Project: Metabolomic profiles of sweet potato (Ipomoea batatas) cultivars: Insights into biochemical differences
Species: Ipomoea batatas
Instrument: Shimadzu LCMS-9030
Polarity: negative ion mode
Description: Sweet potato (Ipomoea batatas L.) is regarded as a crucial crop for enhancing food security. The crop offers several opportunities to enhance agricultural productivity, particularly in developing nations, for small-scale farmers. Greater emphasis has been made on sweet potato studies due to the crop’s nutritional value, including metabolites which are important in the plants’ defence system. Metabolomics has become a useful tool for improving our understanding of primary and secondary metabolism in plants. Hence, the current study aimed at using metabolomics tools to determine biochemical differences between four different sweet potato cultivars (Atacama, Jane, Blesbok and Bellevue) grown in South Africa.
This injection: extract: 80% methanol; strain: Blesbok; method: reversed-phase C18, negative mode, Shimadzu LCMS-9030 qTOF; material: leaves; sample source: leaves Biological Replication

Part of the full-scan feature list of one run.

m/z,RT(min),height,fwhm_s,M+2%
516.903,3.82,1.5e3,11,-
191.015,3.83,1.2e3,5,-
897.410,3.83,1.1e3,2,-
898.302,3.83,2.5e3,4,-
927.262,3.84,1.4e3,7,-
898.442,3.84,1.2e3,2,-
517.785,3.84,1.1e3,11,-
983.288,3.84,3.7e3,6,-
747.220,3.85,1.0e3,4,-
897.452,3.85,9.4e2,3,-
585.166,3.85,1.7e3,4,-
289.075,3.85,2.9e3,9,-
898.275,3.85,2.1e3,4,-
453.098,3.85,2.0e3,4,-
615.097,3.85,1.6e3,6,-
598.105,3.85,1.3e3,11,-
898.477,3.85,1.3e3,1,-
599.145,3.85,1.3e3,6,-
967.294,3.86,3.4e3,4,-
411.134,3.86,1.8e3,8,-
898.567,3.86,9.4e2,1,-
753.079,3.86,1.9e3,3,-
985.291,3.86,1.1e3,6,-
543.046,3.86,1.1e3,4,-
897.989,3.86,9.7e2,4,-
920.107,3.86,9.5e2,6,-
887.206,3.86,9.1e2,5,-
415.129,3.86,2.6e3,4,-
535.110,3.86,1.9e3,6,-
491.121,3.86,1.0e3,13,-
661.160,3.86,9.0e2,3,-
597.101,3.87,3.6e3,11,-
433.209,3.87,3.2e3,6,-
515.370,3.87,1.4e3,3,-
725.171,3.87,1.3e3,6,-
516.957,3.87,1.2e3,12,-
931.257,3.87,1.1e3,4,-
517.373,3.87,9.6e2,3,-
516.078,3.87,2.7e3,10,-
515.045,3.87,2.2e3,2,-
516.210,3.87,2.2e3,8,-
919.103,3.87,2.0e3,6,-
516.930,3.87,1.6e3,7,-
701.140,3.87,1.2e3,4,-
602.124,3.87,9.5e2,5,-
753.173,3.87,9.2e2,3,-
515.515,3.88,2.5e3,11,-
897.274,3.88,2.3e3,3,-
937.284,3.88,1.3e3,5,-
518.610,3.88,1.3e3,6,-
609.147,3.88,2.1e3,5,-
511.093,3.88,1.3e3,2,-
514.931,3.88,1.2e3,4,-
173.045,3.88,9.9e2,5,-
820.222,3.88,2.1e3,4,-
927.185,3.88,1.8e3,4,-
371.078,3.88,1.4e3,8,-
512.094,3.88,1.0e3,2,-
516.343,3.89,2.8e3,10,-
517.595,3.89,2.0e3,10,-
516.396,3.89,2.9e3,10,-
517.732,3.89,2.1e3,9,-
517.559,3.89,1.6e3,4,-
553.092,3.89,1.2e3,6,-
515.966,3.89,3.5e3,10,-
516.774,3.89,3.3e3,11,-
516.615,3.89,3.1e3,10,-
601.121,3.89,2.9e3,5,-
516.503,3.89,2.7e3,11,-
517.644,3.89,2.1e3,9,-
899.230,3.89,1.9e3,5,-
517.205,3.89,1.8e3,10,-
635.143,3.89,1.5e3,6,-
515.569,3.90,3.5e3,10,-
515.783,3.90,3.2e3,4,-
515.885,3.90,3.0e3,11,-
465.095,3.90,2.4e3,7,-
512.609,3.90,1.4e3,3,-
517.515,3.90,1.2e3,7,-
517.482,3.90,1.2e3,10,-
519.128,3.90,2.4e3,11,-
513.056,3.90,1.0e3,2,-
517.859,3.90,9.2e2,5,-
516.692,3.91,3.7e3,10,-
551.097,3.91,2.0e3,6,-
517.296,3.91,1.8e3,6,-
627.112,3.91,1.2e3,9,-
512.100,3.91,1.2e3,3,-
514.972,3.91,1.9e3,1,-
953.220,3.91,1.9e3,4,-
864.173,3.91,1.2e3,7,-
611.118,3.91,1.1e3,7,-
515.486,3.92,3.5e3,11,-
514.614,3.92,1.2e3,13,-
885.249,3.92,1.1e3,8,-
519.197,3.92,1.0e3,6,-
510.091,3.92,9.7e2,6,-
518.025,3.92,9.2e2,4,-
993.234,3.92,1.5e3,6,-
347.077,3.92,1.2e3,2,-
